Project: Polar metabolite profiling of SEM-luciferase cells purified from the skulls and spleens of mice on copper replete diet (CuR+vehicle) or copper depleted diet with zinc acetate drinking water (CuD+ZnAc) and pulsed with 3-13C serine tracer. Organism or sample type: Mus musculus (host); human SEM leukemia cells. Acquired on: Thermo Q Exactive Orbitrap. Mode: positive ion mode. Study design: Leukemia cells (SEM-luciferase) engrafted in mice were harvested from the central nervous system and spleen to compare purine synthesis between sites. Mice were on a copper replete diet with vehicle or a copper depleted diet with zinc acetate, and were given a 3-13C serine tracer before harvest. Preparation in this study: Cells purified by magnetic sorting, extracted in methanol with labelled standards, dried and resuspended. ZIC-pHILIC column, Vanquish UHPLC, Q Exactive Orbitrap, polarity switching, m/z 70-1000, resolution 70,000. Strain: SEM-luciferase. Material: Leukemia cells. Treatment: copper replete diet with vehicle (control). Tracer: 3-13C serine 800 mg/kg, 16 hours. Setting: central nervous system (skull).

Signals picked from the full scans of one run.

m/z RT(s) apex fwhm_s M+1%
348.073 509 7.8e5 9 -
288.109 509 6.4e5 13 -
87.044 509 3.8e5 9 -
347.042 509 3.6e5 6 -
89.107 509 2.7e5 47 -
145.169 509 2.7e5 16 -
433.070 509 2.6e5 9 -
461.056 509 2.4e5 11 -
276.186 509 2.1e5 21 -
308.086 510 1.2e6 10 -
375.022 510 8.2e5 9 -
284.070 510 7.0e5 21 -
168.043 510 5.5e5 14 -
471.006 510 4.6e5 10 -
105.113 510 3.7e5 13 -
416.044 510 3.5e5 8 -
210.194 510 2.7e5 8 -
338.071 510 2.4e5 13 -
154.049 510 2.4e5 18 -
103.058 512 8.8e5 8 -
508.077 512 8.2e5 10 -
155.042 512 5.4e5 5 -
412.019 512 4.1e5 13 -
227.099 512 3.8e5 18 -
247.086 512 3.5e5 9 -
256.087 512 2.4e5 7 -
565.062 513 5.4e5 10 -
221.000 513 4.3e5 7 -
137.045 513 4.1e5 8 -
211.069 513 3.2e5 16 -
444.354 513 2.2e5 11 -
493.068 514 1.2e6 15 -
473.132 514 7.1e5 11 -
224.073 514 5.0e5 22 -
266.115 514 3.0e5 7 -
526.398 514 2.6e5 14 -
462.039 515 1.1e6 11 -
148.047 515 1.1e6 10 -
172.060 515 8.5e5 14 -
529.025 515 5.3e5 14 -
